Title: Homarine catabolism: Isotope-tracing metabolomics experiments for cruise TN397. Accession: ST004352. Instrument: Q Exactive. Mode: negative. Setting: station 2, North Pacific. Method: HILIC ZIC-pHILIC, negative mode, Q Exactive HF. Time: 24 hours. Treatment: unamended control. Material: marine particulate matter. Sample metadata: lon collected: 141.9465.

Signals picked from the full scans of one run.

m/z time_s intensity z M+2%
164.082 252 1.7e5 - -
137.046 252 1.7e5 - -
149.082 252 1.7e5 - -
158.072 252 1.7e5 - -
179.057 252 1.7e5 - -
191.093 252 1.6e5 - -
112.051 252 1.6e5 - -
150.030 252 1.6e5 - -
193.073 252 1.6e5 - -
176.057 252 1.5e5 - -
178.062 252 1.5e5 - -
183.067 252 1.5e5 - -
188.057 252 1.5e5 - -
191.057 252 1.5e5 - -
139.050 252 1.5e5 - -
174.067 252 1.5e5 - -
201.078 252 1.5e5 - -
151.051 252 1.4e5 - -
187.073 252 1.4e5 - -
146.046 252 1.4e5 - -
117.045 252 1.4e5 - -
176.082 252 1.4e5 - -
110.024 252 1.3e5 - -
203.093 252 1.3e5 - -
204.089 252 1.3e5 - -
205.073 252 1.2e5 - -
229.085 252 1.2e5 - -
169.051 252 1.2e5 - -
119.035 252 1.1e5 - -
200.057 252 1.1e5 - -
125.071 252 1.1e5 - -
177.041 252 1.0e5 - -
97.003 252 9.6e4 - -
110.071 252 9.3e4 - -
255.100 252 9.3e4 - -
96.019 252 9.2e4 - -
218.105 252 9.1e4 - -
158.035 252 9.0e4 - -
237.089 252 8.9e4 - -
119.048 252 8.7e4 - -
211.074 252 8.6e4 - -
126.066 252 8.4e4 - -
139.062 252 8.1e4 - -
170.047 252 8.1e4 - -
164.057 252 7.4e4 - -
141.066 252 7.4e4 - -
223.074 252 7.1e4 - -
112.014 252 6.8e4 - -
187.098 252 6.5e4 - -
115.014 252 6.1e4 - -
156.056 252 1.1e5 - -
61.017 254 5.6e5 - -
248.767 254 5.9e4 - -
115.006 254 5.7e4 - -
91.039 254 4.8e4 - -
129.030 255 5.1e4 - -
61.004 256 7.5e4 - -
61.036 257 8.7e4 - -
121.029 260 1.7e5 - -
100.003 260 8.7e4 - -
137.071 260 6.2e4 - -
61.010 260 5.8e4 - -
325.185 260 4.7e4 - -
336.328 262 7.5e4 - -
159.030 263 5.5e4 - -
85.003 264 6.7e4 - -
96.019 264 5.2e4 - -
139.062 264 5.1e4 - -
176.094 264 5.0e4 - -
77.969 264 4.9e4 - -
112.014 265 4.8e4 - -
82.960 267 5.6e4 - -
222.970 267 5.0e4 - -
139.050 268 1.7e5 - -
79.029 268 1.4e5 - -
166.062 268 1.4e5 - -
117.019 268 1.2e5 - -
228.089 268 1.1e5 - -
93.028 268 9.2e4 - -
223.074 268 7.8e4 - -
203.093 268 7.1e4 - -
134.054 268 7.0e4 - -
132.019 268 6.8e4 - -
239.140 268 6.3e4 - -
78.918 268 6.1e4 - -
255.100 268 5.7e4 - -
135.038 268 5.3e4 - -
243.100 268 5.2e4 - -
61.027 269 1.1e5 - -
115.029 269 9.9e4 - -
171.138 269 7.2e4 - -
227.086 270 6.0e4 - -
61.998 271 1.5e5 - -
239.113 271 4.8e4 - -
61.036 272 8.6e4 - -
316.740 272 5.9e4 - -
249.098 273 6.5e4 - -
62.012 273 6.3e4 - -
63.991 273 3.7e5 - -
85.003 273 6.1e4 - -
62.984 274 2.1e5 - -
214.080 274 6.8e4 - -
88.039 274 6.7e4 - -
77.968 274 5.2e4 - -
235.954 275 6.2e4 - -
209.949 277 2.5e5 - -
146.965 279 2.6e5 - -
61.002 279 2.1e5 - -
62.991 279 6.3e4 - -
61.036 280 1.1e5 - -
273.077 280 9.8e4 - -
91.039 281 7.6e4 - -
112.014 281 5.8e4 - -
116.933 282 6.6e4 - -
117.091 282 6.6e4 - -
126.030 282 5.8e4 - -
178.062 283 6.2e4 - -
239.140 283 6.0e4 - -
96.976 283 3.1e5 - -
78.966 283 5.2e4 - -
125.071 284 6.3e4 - -
100.003 286 7.2e4 - -
139.062 286 6.1e4 - -
137.054 286 5.4e4 - -
76.987 290 5.7e5 - -
68.024 290 9.3e4 - -
93.020 290 6.7e4 - -
158.035 290 6.6e4 - -
172.070 290 5.5e4 - -
147.056 290 5.5e4 - -
200.057 290 4.9e4 - -
137.071 290 4.8e4 - -
249.970 291 2.2e5 - -
214.080 291 7.4e4 - -
157.011 291 5.6e4 - -
164.057 292 5.2e4 - -
99.008 292 4.8e4 - -
61.043 293 5.5e4 - -
189.089 293 5.3e4 - -
111.055 294 5.5e5 - -
189.078 294 2.3e5 - -
201.089 294 7.7e4 - -
230.105 294 6.2e4 - -
199.062 294 5.5e4 - -
107.060 294 5.5e4 - -
229.084 294 5.3e4 - -
255.100 294 5.3e4 - -
187.073 294 7.2e4 - -
199.170 294 6.9e4 - -
218.105 294 5.7e4 - -
142.040 295 9.8e4 - -
115.029 295 8.9e4 - -
158.055 295 4.8e4 - -
156.056 296 1.1e5 - -
146.055 296 1.0e5 - -
96.019 296 6.7e4 - -
224.094 296 5.6e4 - -
82.960 298 6.8e4 - -
221.155 299 7.5e4 - -
329.086 299 4.9e4 - -
239.113 300 6.0e4 - -
109.941 300 5.7e4 - -
88.039 301 4.8e4 - -
61.027 302 1.0e5 - -
159.031 303 5.6e4 - -
238.128 304 6.2e4 - -
97.003 305 6.6e4 - -
160.062 306 1.9e5 - -
84.027 306 1.3e5 - -
110.071 306 1.1e5 - -
154.061 306 9.3e4 - -
211.074 306 7.7e4 - -
126.030 306 7.6e4 - -
126.066 306 7.6e4 - -
141.066 306 6.6e4 - -
199.062 306 5.8e4 - -
129.055 306 5.7e4 - -
116.034 306 5.2e4 - -
164.065 306 4.7e4 - -
175.062 307 3.4e5 - -
144.056 307 2.7e5 - -
200.094 307 1.8e5 - -
161.046 307 1.8e5 - -
119.024 307 1.7e5 - -
179.057 307 1.7e5 - -
266.090 307 1.3e5 - -
112.040 307 1.1e5 - -
108.032 307 1.1e5 - -
201.078 307 1.0e5 - -
210.078 307 1.0e5 - -
150.030 307 8.5e4 - -
178.062 307 8.1e4 - -
223.074 307 7.3e4 - -
178.073 307 7.2e4 - -
119.048 307 7.2e4 - -
131.043 307 6.9e4 - -
100.003 307 6.7e4 - -
176.094 307 5.8e4 - -
255.100 307 5.4e4 - -
61.004 308 1.4e5 - -
